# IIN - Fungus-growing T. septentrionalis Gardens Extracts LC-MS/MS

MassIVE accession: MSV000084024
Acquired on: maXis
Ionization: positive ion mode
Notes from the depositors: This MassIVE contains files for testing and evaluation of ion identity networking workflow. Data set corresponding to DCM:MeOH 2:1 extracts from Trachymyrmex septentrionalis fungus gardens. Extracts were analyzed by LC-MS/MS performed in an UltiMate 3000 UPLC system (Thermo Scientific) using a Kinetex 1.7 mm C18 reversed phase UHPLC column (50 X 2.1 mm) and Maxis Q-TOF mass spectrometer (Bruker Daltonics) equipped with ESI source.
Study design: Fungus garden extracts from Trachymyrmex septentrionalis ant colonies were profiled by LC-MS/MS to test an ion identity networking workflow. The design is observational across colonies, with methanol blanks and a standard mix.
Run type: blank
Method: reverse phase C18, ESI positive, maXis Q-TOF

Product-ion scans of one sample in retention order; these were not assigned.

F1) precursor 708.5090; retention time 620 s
# TALL, 50-100%
495.2679, 551.3241, 607.3871, 663.4467
# MEDIUM, 15-50%
439.2011, 552.3314, 608.3923, 664.4507
# SHORT, 0-15%
198.9794, 269.1104, 389.8174, 440.2218, 496.2752, 553.3381, 641.4023, 665.4653, 706.1348, 708.4996

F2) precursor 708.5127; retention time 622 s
# TALL, 50-100%
495.2661, 551.3258, 607.3897
# MEDIUM, 15-50%
439.2032, 496.2728, 552.3321, 608.3973, 663.4534, 664.4596
# SHORT, 0-15%
110.0693, 383.1501, 440.2101, 496.2315, 497.2665, 553.3292, 607.5720, 609.3949, 704.9747

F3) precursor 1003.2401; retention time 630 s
# TALL, 50-100%
1003.2363
# MEDIUM, 15-50%
149.0449, 267.0048, 341.0185, 355.0680, 356.0722, 357.0748, 361.0276, 373.0935, 429.1063, 504.1098
# SHORT, 0-15%
216.9240, 223.0631, 268.0052, 355.9770, 358.0690, 430.0811, 580.0560

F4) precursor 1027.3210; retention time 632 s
# TALL, 50-100%
541.1158
# MEDIUM, 15-50%
435.2279, 467.0924, 542.1163, 543.1158, 961.5381, 1024.2446, 1025.6637
# SHORT, 0-15%
341.0137, 357.0881, 545.1047, 583.1207, 615.1464, 616.1321, 700.5388, 753.0182, 833.0395, 901.7606

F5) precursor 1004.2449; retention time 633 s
# TALL, 50-100%
1004.2438
# MEDIUM, 15-50%
355.0763, 356.0774, 357.0637
# SHORT, 0-15%
149.0419, 158.9719, 223.0654, 282.0597, 283.0453, 297.0826, 299.0633, 301.0606, 356.1500, 356.2376, 358.0725, 415.0271, 430.1219, 447.1093

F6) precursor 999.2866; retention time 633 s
# TALL, 50-100%
299.0621, 355.0702
# MEDIUM, 15-50%
223.0646, 267.0003, 281.0538, 341.0119, 356.0686, 359.0362, 371.1025, 372.0982, 429.0869, 430.0929, 431.0849, 445.1287
# SHORT, 0-15%
285.0080, 286.0139, 301.0568, 342.0125

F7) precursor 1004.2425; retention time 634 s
# TALL, 50-100%
1004.2383
# MEDIUM, 15-50%
147.0680, 256.0043, 259.1305, 268.0004, 283.0499, 343.0149, 355.0582, 356.0455, 356.0751, 361.0125, 371.1126, 372.1053, 373.1010, 420.0341, 785.3196, 841.9900, 922.9449

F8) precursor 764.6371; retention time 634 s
# TALL, 50-100%
764.6346
# MEDIUM, 15-50%
116.1156, 213.1176, 498.3766, 499.3754, 500.3926, 501.3940, 502.4350, 503.4125, 674.4926
# SHORT, 0-15%
184.0924, 236.1037, 311.1596, 482.3909, 615.0089, 628.2046, 674.5507, 700.4945

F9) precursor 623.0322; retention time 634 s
# TALL, 50-100%
540.0048, 623.0320
# MEDIUM, 15-50%
351.9622, 393.9713, 455.9805, 475.9920, 477.9963, 558.0360
# SHORT, 0-15%
247.9991, 252.9262, 289.9426, 290.9319, 329.9590, 373.9651, 413.9709, 415.9712, 494.0104, 541.0162

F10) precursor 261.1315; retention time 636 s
# TALL, 50-100%
261.1311
# SHORT, 0-15%
115.9670, 135.0771, 157.9811, 184.1014, 230.8740, 259.2887

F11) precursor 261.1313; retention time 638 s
# TALL, 50-100%
261.1335
# MEDIUM, 15-50%
184.1013
# SHORT, 0-15%
192.8033, 219.0035, 232.8688, 259.1209, 259.2040

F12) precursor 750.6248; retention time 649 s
# TALL, 50-100%
750.6232
# SHORT, 0-15%
105.0663, 139.0752, 139.1444, 222.9779, 251.0229, 319.1490, 438.2087, 511.1747, 547.3779, 576.5145, 649.4366, 659.2563, 704.4777, 708.9416, 746.6351, 747.4930, 748.4724

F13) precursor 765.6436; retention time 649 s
# TALL, 50-100%
236.1496, 500.3880, 501.4010, 502.4127, 765.6489
# MEDIUM, 15-50%
101.0732, 126.0767, 192.0024, 271.8825, 357.1298, 469.3315, 498.3802, 503.4097, 601.5095, 716.4458, 763.5037, 763.6248, 763.8527

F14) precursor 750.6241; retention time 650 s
# TALL, 50-100%
750.6274
# SHORT, 0-15%
181.0888, 243.1365, 256.1103, 277.1195, 357.1965, 437.3042, 459.2896, 491.2498, 495.2650, 500.3885, 563.4467, 659.2523, 671.0126, 672.0212, 681.2782, 704.3347, 744.8349

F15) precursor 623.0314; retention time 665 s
# TALL, 50-100%
540.0081, 623.0355
# MEDIUM, 15-50%
393.9702, 476.0016, 478.0016, 558.0183
# SHORT, 0-15%
121.9565, 132.9641, 168.0074, 267.9464, 309.9229, 332.9537, 373.9662, 391.9805, 415.9719, 456.0028, 457.9861, 559.0151

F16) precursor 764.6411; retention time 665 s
# TALL, 50-100%
764.6420
# MEDIUM, 15-50%
236.1543, 249.9324, 396.2744, 500.3997, 502.4036
# SHORT, 0-15%
162.1124, 173.8002, 299.2015, 339.1409, 476.1296, 482.3908, 484.3991, 567.2178, 673.5373, 675.5583, 762.5021, 762.7571

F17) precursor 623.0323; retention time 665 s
# TALL, 50-100%
540.0084, 623.0345
# MEDIUM, 15-50%
393.9734, 476.0058, 477.9912, 558.0248
# SHORT, 0-15%
185.9488, 204.9755, 354.9464, 373.9590, 395.9683, 413.9842, 415.9572, 433.9906, 455.9877, 456.9946, 457.9789, 479.0030

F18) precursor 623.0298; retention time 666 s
# TALL, 50-100%
477.9886, 540.0056, 623.0329
# MEDIUM, 15-50%
290.9261, 393.9781, 455.9843, 541.0046, 558.0137
# SHORT, 0-15%
270.0024, 292.9279, 329.9579, 333.9537, 351.9567, 391.9675, 395.9661, 476.0004, 620.3613, 621.4077

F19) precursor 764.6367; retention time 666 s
# TALL, 50-100%
764.6446
# SHORT, 0-15%
184.1026, 267.2660, 480.3571, 484.3691, 498.3740, 499.3864, 502.4193, 503.4124, 531.1207, 560.5253, 658.2788, 674.5258, 689.5762, 717.4120, 723.0141, 762.4907, 763.0037

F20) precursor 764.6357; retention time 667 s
# TALL, 50-100%
502.4148, 764.6379
# MEDIUM, 15-50%
500.3925, 503.4117, 674.5338
# SHORT, 0-15%
115.9635, 123.0422, 207.1783, 236.1506, 498.3810, 509.2939, 524.7090, 527.4815, 586.0198, 628.9944, 687.6991, 722.9703, 761.5913

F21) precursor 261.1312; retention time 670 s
# TALL, 50-100%
261.1328
# SHORT, 0-15%
122.0950, 133.1027, 143.9695, 155.0828, 161.0982, 178.1303, 201.1250, 202.8666, 220.1738, 227.0961, 230.8920, 238.8809

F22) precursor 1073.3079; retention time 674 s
# TALL, 50-100%
355.0726, 371.1031, 429.0926
# MEDIUM, 15-50%
225.0708, 286.0116, 295.1049, 297.0897, 298.0795, 299.0626, 300.0679, 302.0722, 356.0757, 359.0312, 372.1125, 430.0864, 445.1234, 446.0934
# SHORT, 0-15%
566.0818

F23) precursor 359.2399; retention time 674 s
# TALL, 50-100%
359.2407
# MEDIUM, 15-50%
154.9891
# SHORT, 0-15%
226.9449, 293.9685, 327.2316, 357.2585

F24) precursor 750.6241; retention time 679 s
# TALL, 50-100%
750.6294
# SHORT, 0-15%
177.0467, 177.1283, 236.9927, 247.0598, 301.0343, 382.2410, 465.0214, 471.2563, 474.3789, 515.1528, 550.9705, 616.5905, 617.0133, 618.5168, 663.0065, 748.4990, 749.0025

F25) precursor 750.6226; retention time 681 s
# TALL, 50-100%
750.6192
# SHORT, 0-15%
117.9611, 189.0881, 239.0625, 265.1841, 267.1331, 278.0325, 471.3934, 495.3953, 495.7666, 602.2825, 618.9906, 657.2378, 703.3646, 734.9754, 747.4715, 748.4796, 748.5458

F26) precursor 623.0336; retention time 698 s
# TALL, 50-100%
540.0063, 623.0337
# MEDIUM, 15-50%
331.9501, 351.9641, 395.9607, 415.9452, 455.9858, 475.9965, 477.9989, 541.0197, 558.0130, 558.0515
# SHORT, 0-15%
191.9620, 211.9313, 250.9743, 271.0057, 333.9483, 393.9683

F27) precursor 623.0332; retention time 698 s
# TALL, 50-100%
540.0042, 623.0282
# MEDIUM, 15-50%
393.9644, 455.9839, 475.9969, 477.9926, 558.0091
# SHORT, 0-15%
125.9894, 281.0551, 291.9398, 311.9598, 331.9539, 351.9590, 353.9524, 354.9377, 395.9781, 415.9826, 620.4258

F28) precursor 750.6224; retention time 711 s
# TALL, 50-100%
750.6181
# SHORT, 0-15%
162.1317, 175.1372, 251.0022, 287.1387, 309.1506, 324.2496, 340.9394, 458.9817, 486.3681, 613.2480, 681.2168, 706.9851, 722.0258, 745.5442, 747.1226, 747.4738, 748.4866

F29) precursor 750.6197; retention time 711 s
# TALL, 50-100%
750.6188
# SHORT, 0-15%
116.0582, 120.9689, 151.1507, 159.1221, 204.0396, 222.1345, 409.0114, 438.9687, 482.0556, 555.0483, 576.5068, 587.2563, 659.2623, 677.4133, 714.0027, 747.7316, 748.4656

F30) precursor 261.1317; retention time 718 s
# TALL, 50-100%
261.1340
# SHORT, 0-15%
147.0890, 151.1241, 161.0957, 165.0685, 184.0314, 192.8784, 194.8743, 210.1230, 246.1507, 259.2853

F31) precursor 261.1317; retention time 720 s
# TALL, 50-100%
261.1318
# SHORT, 0-15%
163.0997, 179.1082, 188.1024, 220.1714, 259.1240

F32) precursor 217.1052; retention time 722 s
# TALL, 50-100%
96.0831, 104.0494, 106.0653, 134.1152, 149.1084, 165.1114, 175.1165, 188.1203, 191.1285
# MEDIUM, 15-50%
134.0706, 177.1107

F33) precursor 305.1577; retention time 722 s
# TALL, 50-100%
305.1550
# MEDIUM, 15-50%
137.1022
# SHORT, 0-15%
197.0414, 227.1292

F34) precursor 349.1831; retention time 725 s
# TALL, 50-100%
349.1813
# SHORT, 0-15%
117.9592, 224.9888, 347.1472

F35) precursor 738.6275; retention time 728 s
# TALL, 50-100%
474.3705, 738.6292
# MEDIUM, 15-50%
254.9283, 500.3988, 736.6048
# SHORT, 0-15%
158.9697, 176.9184, 236.1569, 238.0770, 261.1319, 291.9861, 336.9240, 345.2292, 366.8779, 475.3794, 514.9746, 736.4500, 736.4782

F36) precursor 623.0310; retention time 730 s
# TALL, 50-100%
540.0103, 623.0306
# MEDIUM, 15-50%
331.9548, 413.9786, 455.9863, 477.9901, 558.0182
# SHORT, 0-15%
289.9411, 290.9226, 309.9518, 351.9674, 393.9724, 411.9873, 415.9742, 475.9926, 541.0138, 559.0220, 621.4161

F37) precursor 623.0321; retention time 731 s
# TALL, 50-100%
477.9957, 540.0062, 623.0348
# MEDIUM, 15-50%
393.9748, 413.9783, 455.9878, 475.9967, 558.0179
# SHORT, 0-15%
267.9419, 269.9342, 287.9481, 289.9481, 329.9586, 331.9557, 353.9580, 415.9762, 541.0081, 559.0133

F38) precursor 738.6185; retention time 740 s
# TALL, 50-100%
738.6288
# MEDIUM, 15-50%
216.9269, 218.9172, 254.8260, 306.2782, 364.8485, 456.3602, 474.3683, 478.7269, 482.3917, 522.0452, 736.6058
# SHORT, 0-15%
226.9525, 284.9187, 313.2876, 500.4032, 528.7689, 735.4408

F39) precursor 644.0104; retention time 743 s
# TALL, 50-100%
644.0100
# MEDIUM, 15-50%
144.9837, 202.0397, 450.7297
# SHORT, 0-15%
100.9572, 204.8987, 278.8536, 285.8082, 298.7848, 355.7693, 368.0528, 415.7897, 422.1166, 431.1620, 436.9941, 449.8190, 451.8140, 629.4247

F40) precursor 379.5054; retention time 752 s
# TALL, 50-100%
115.9600
# MEDIUM, 15-50%
133.9706, 153.9710, 176.9405, 186.8978, 193.9084, 226.0279, 229.9216, 233.0980, 248.9038, 254.8458, 271.9312, 272.9677, 284.8641, 290.0146, 313.1960, 355.9509, 376.9347

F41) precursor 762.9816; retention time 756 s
# TALL, 50-100%
602.0281, 677.9573
# MEDIUM, 15-50%
540.0070, 675.9646, 678.9774, 695.9793, 696.9763, 721.9479, 739.9583
# SHORT, 0-15%
214.9237, 362.8784, 477.9950, 502.0109, 544.0183, 567.9290, 693.9716, 719.9550, 723.9617

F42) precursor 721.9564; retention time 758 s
# TALL, 50-100%
622.0238, 701.9562, 711.9543
# MEDIUM, 15-50%
172.8578, 200.8735, 214.9253, 230.8877, 331.8341, 562.0245, 582.0105, 606.1502, 639.6299, 683.9745, 702.9454, 705.9667, 715.9733
# SHORT, 0-15%
231.9004, 637.9749

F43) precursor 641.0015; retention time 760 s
# TALL, 50-100%
602.0260
# MEDIUM, 15-50%
126.0420, 310.9909, 370.8872, 373.9740, 412.8870, 578.8564, 602.0770, 641.0009
# SHORT, 0-15%
292.8344, 318.8061, 343.9437, 447.7580, 477.9756, 492.4714, 519.0193, 523.7731, 604.0278

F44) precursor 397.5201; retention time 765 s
# TALL, 50-100%
115.9596, 133.9700
# MEDIUM, 15-50%
113.9637, 298.9686, 307.9773, 318.9792, 328.9929, 338.9824, 395.9641
# SHORT, 0-15%
116.9614, 272.0159, 277.9654, 289.9386, 295.9792, 314.3575, 316.9833, 355.9548, 373.9592

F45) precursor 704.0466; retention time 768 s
# TALL, 50-100%
644.0153
# MEDIUM, 15-50%
420.8451, 517.9763, 529.2966, 602.0045, 622.0259
# SHORT, 0-15%
292.2618, 327.0236, 393.9796, 443.7296, 474.8464, 512.5760, 526.0733, 564.7106, 601.9685, 604.0190, 605.6730, 623.0499

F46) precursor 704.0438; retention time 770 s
# TALL, 50-100%
644.0053
# MEDIUM, 15-50%
602.0267, 697.9863
# SHORT, 0-15%
167.9492, 246.8589, 282.9141, 336.8455, 476.6718, 570.7261, 573.0825, 573.9996, 576.6897, 581.9979, 622.0251, 643.9193, 645.0035, 685.9515, 695.9730

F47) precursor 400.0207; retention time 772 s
# TALL, 50-100%
115.9618
# MEDIUM, 15-50%
133.9708
# SHORT, 0-15%
151.9826, 229.9344, 277.9647, 286.9735, 287.9708, 308.9754, 311.9504, 316.9888, 331.9543, 333.9469, 334.9414, 348.9796, 355.9530, 373.9650, 393.9742, 397.9660

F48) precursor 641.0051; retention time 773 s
# TALL, 50-100%
602.0166
# MEDIUM, 15-50%
313.0009, 641.0120
# SHORT, 0-15%
186.8932, 214.9226, 259.8880, 282.8811, 308.8424, 393.9582, 489.8380, 511.9315, 517.9949, 541.7650, 563.0258, 575.9946, 582.0307, 598.0650, 622.0273

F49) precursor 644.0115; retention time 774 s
# TALL, 50-100%
602.0195, 644.0038
# MEDIUM, 15-50%
258.9695, 290.9256, 603.0282, 619.9619
# SHORT, 0-15%
159.1116, 248.9172, 248.9872, 290.9554, 309.9579, 314.1259, 354.9570, 379.8501, 478.3584, 538.0055, 546.5875, 582.0074

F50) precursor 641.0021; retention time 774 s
# TALL, 50-100%
602.0210
# MEDIUM, 15-50%
603.0356
# SHORT, 0-15%
368.8507, 394.8315, 432.7286, 483.4185, 540.0130, 541.0004, 570.1087, 582.0063, 583.0284, 594.6791, 597.4591, 602.3221, 622.0300, 640.9955

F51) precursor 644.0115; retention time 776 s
# TALL, 50-100%
644.0101
# MEDIUM, 15-50%
258.9686, 406.0286, 432.7797, 469.1142, 498.7300, 539.9925, 582.0334, 602.0234, 623.0325
# SHORT, 0-15%
290.9354, 331.9627, 342.9866, 418.9666, 603.0289, 620.9733, 622.0219, 637.9634

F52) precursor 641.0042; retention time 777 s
# TALL, 50-100%
602.0260
# MEDIUM, 15-50%
318.0068, 428.2435, 504.7858, 540.0076, 601.9771, 603.0122, 603.0504, 630.9767, 637.9672
# SHORT, 0-15%
168.9498, 254.9276, 290.9233, 329.1772, 345.9174, 436.0243, 562.0116, 596.9406

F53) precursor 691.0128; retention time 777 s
# TALL, 50-100%
540.0093, 602.0231
# MEDIUM, 15-50%
519.9968, 541.0049, 582.0209, 603.0322, 638.9812, 639.9839, 648.9810, 649.9935, 675.9526
# SHORT, 0-15%
266.9881, 456.0025, 477.8869, 477.9988, 561.9994, 563.0270, 650.5027

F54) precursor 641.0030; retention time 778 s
# TALL, 50-100%
602.0253
# MEDIUM, 15-50%
540.0089, 637.9778, 641.0029
# SHORT, 0-15%
317.9846, 394.7932, 413.0399, 436.0041, 513.2595, 519.3318, 519.9922, 539.0235, 541.9633, 546.6973, 554.5872, 568.7862, 607.2653, 622.0128

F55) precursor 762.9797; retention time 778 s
# TALL, 50-100%
602.0260, 677.9661, 721.9568
# MEDIUM, 15-50%
477.9925, 540.0073, 678.9844, 695.9742, 696.9740, 739.9679
# SHORT, 0-15%
393.9557, 423.7637, 457.9864, 519.9980, 539.9601, 675.9308, 694.0048, 705.9904, 722.9537

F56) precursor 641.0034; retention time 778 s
# TALL, 50-100%
602.0251
# MEDIUM, 15-50%
497.9500, 603.0372
# SHORT, 0-15%
254.0065, 318.0047, 338.9967, 416.7662, 436.2056, 453.9942, 478.8366, 544.6271, 547.9983, 570.0940, 582.0211, 602.1438, 617.9565, 622.0463, 637.9518

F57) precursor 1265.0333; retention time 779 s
# TALL, 50-100%
644.0150
# SHORT, 0-15%
248.9016, 493.7481, 570.7933, 597.3585, 601.0347, 602.5001, 622.0328, 645.0345, 705.9882, 738.3131, 823.8029, 830.5027, 856.5596, 903.8327, 983.1350, 1039.8984, 1129.8519

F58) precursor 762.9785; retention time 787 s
# TALL, 50-100%
677.9597, 721.9606
# MEDIUM, 15-50%
540.0145, 602.0182, 678.9662, 695.9656, 705.9738, 722.9412, 739.9597, 741.9648
# SHORT, 0-15%
125.9918, 458.0043, 551.8511, 603.0307, 673.9626, 675.9650, 678.0748, 696.9875

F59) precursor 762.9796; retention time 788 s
# TALL, 50-100%
677.9626, 721.9539
# MEDIUM, 15-50%
520.0059, 602.0310, 603.0278, 622.0316, 678.9580, 679.9670, 695.9856, 719.9442, 722.9537, 739.9609
# SHORT, 0-15%
368.9782, 601.9522, 637.9548, 693.9733, 729.9280, 740.9818

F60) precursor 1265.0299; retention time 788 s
# TALL, 50-100%
644.0081
# MEDIUM, 15-50%
105.0341, 622.0072, 644.9258, 645.0226
# SHORT, 0-15%
555.2482, 558.7706, 566.7557, 640.1246, 662.6895, 664.6526, 804.2501, 897.6624, 1017.3093, 1078.7214, 1117.6794, 1126.5409, 1130.7808

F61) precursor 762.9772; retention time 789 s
# TALL, 50-100%
677.9662, 695.9695, 721.9537
# MEDIUM, 15-50%
140.0688, 482.6845, 602.0047, 678.9753, 705.9719, 722.9663, 739.9691
# SHORT, 0-15%
440.0011, 477.9783, 519.9988, 540.0362, 659.9731, 676.9691, 677.8502, 740.9491

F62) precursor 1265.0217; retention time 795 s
# TALL, 50-100%
644.0114
# MEDIUM, 15-50%
516.7783, 645.0172, 663.2440, 1159.1849
# SHORT, 0-15%
331.9263, 537.2440, 555.1152, 585.6336, 606.5516, 644.0884, 646.0235, 699.4021, 709.6557, 722.9677, 1081.5298, 1121.3867, 1122.3585

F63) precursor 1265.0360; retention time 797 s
# TALL, 50-100%
644.0118
# MEDIUM, 15-50%
586.9352, 601.8835, 622.0347, 623.0349, 645.0071, 786.6088, 920.5005
# SHORT, 0-15%
307.2664, 571.6606, 633.6739, 642.0016, 645.1108, 646.0029, 667.5937, 990.7928, 1068.1543, 1125.3873

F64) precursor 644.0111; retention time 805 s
# TALL, 50-100%
644.0095
# MEDIUM, 15-50%
602.0283, 603.0219
# SHORT, 0-15%
199.1483, 210.8800, 214.9858, 309.9585, 310.9382, 378.7989, 398.1477, 435.9810, 518.0112, 520.0217, 541.9979, 564.0132, 575.9622, 622.0314, 628.6072

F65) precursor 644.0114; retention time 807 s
# TALL, 50-100%
602.0258, 644.0112
# MEDIUM, 15-50%
518.0056, 619.9580
# SHORT, 0-15%
269.9368, 299.9969, 342.2520, 373.9720, 451.9201, 454.9918, 456.9798, 477.9972, 538.0554, 540.0042, 583.0247, 603.0340, 603.0926, 622.0125

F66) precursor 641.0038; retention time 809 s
# TALL, 50-100%
602.0259
# MEDIUM, 15-50%
641.0001
# SHORT, 0-15%
249.9653, 331.0119, 367.9464, 539.9658, 540.0149, 549.9375, 568.1674, 576.8779, 577.9499, 580.9642, 597.9412, 602.1017, 603.0509, 606.5455, 619.9604, 637.9556

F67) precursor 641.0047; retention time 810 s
# TALL, 50-100%
602.0251
# MEDIUM, 15-50%
328.9916, 517.9984, 601.9130
# SHORT, 0-15%
271.0428, 290.2630, 350.9536, 406.8399, 406.8850, 413.9659, 443.7537, 478.0447, 537.9771, 540.0072, 542.0247, 550.0383, 603.0267, 630.9986

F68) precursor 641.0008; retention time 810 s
# TALL, 50-100%
602.0228
# SHORT, 0-15%
317.9263, 330.9881, 351.9562, 364.8778, 395.9770, 452.8734, 453.8647, 459.9677, 477.9926, 507.7553, 538.4949, 541.0089, 543.7247, 562.0347, 582.0286, 603.0269, 637.9491

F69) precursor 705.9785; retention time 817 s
# TALL, 50-100%
644.0099, 705.9825
# MEDIUM, 15-50%
602.0220, 622.0280, 685.9789
# SHORT, 0-15%
288.9425, 389.9781, 470.9951, 511.8174, 516.7091, 523.7697, 538.0200, 540.7216, 574.7149, 582.0182, 639.9810, 644.9939, 665.9814

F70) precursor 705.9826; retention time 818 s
# TALL, 50-100%
644.0135
# MEDIUM, 15-50%
602.0223, 623.0335, 645.0078
# SHORT, 0-15%
351.9579, 457.9766, 477.9974, 539.0052, 582.0150, 582.0703, 599.9508, 603.0402, 616.9224, 622.0401, 639.9989, 657.9724, 662.0122, 686.0077

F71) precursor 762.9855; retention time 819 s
# TALL, 50-100%
677.9705, 721.9530
# MEDIUM, 15-50%
207.0313, 502.0400, 555.0862, 571.0892, 602.0136, 622.0381, 631.1557, 658.9428, 695.9900, 705.9832, 718.9997, 721.8982, 739.9481
# SHORT, 0-15%
437.9897, 539.9939, 720.9664

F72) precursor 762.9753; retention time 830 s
# TALL, 50-100%
677.9538
# MEDIUM, 15-50%
246.9203, 522.0064, 539.9764, 602.0182, 622.0180, 622.0649, 675.9589, 678.9505, 679.0059, 693.9634, 695.9832, 715.8787, 719.9539, 721.9413, 721.9719, 739.9664, 740.9014

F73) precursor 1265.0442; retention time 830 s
# TALL, 50-100%
644.0094
# MEDIUM, 15-50%
644.0789
# SHORT, 0-15%
226.9633, 535.1794, 550.5219, 568.6693, 584.7529, 588.5853, 594.6941, 599.8714, 622.0394, 643.6252, 644.9635, 646.0353, 660.6101, 767.8385, 1093.6781, 1100.3806

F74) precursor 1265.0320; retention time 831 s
# TALL, 50-100%
644.0067
# MEDIUM, 15-50%
272.9742, 324.8641, 645.0024
# SHORT, 0-15%
299.0391, 416.0448, 583.1812, 583.7083, 592.7549, 596.6354, 604.7922, 610.7463, 622.0327, 668.1697, 897.8481, 1125.4603, 1168.5912
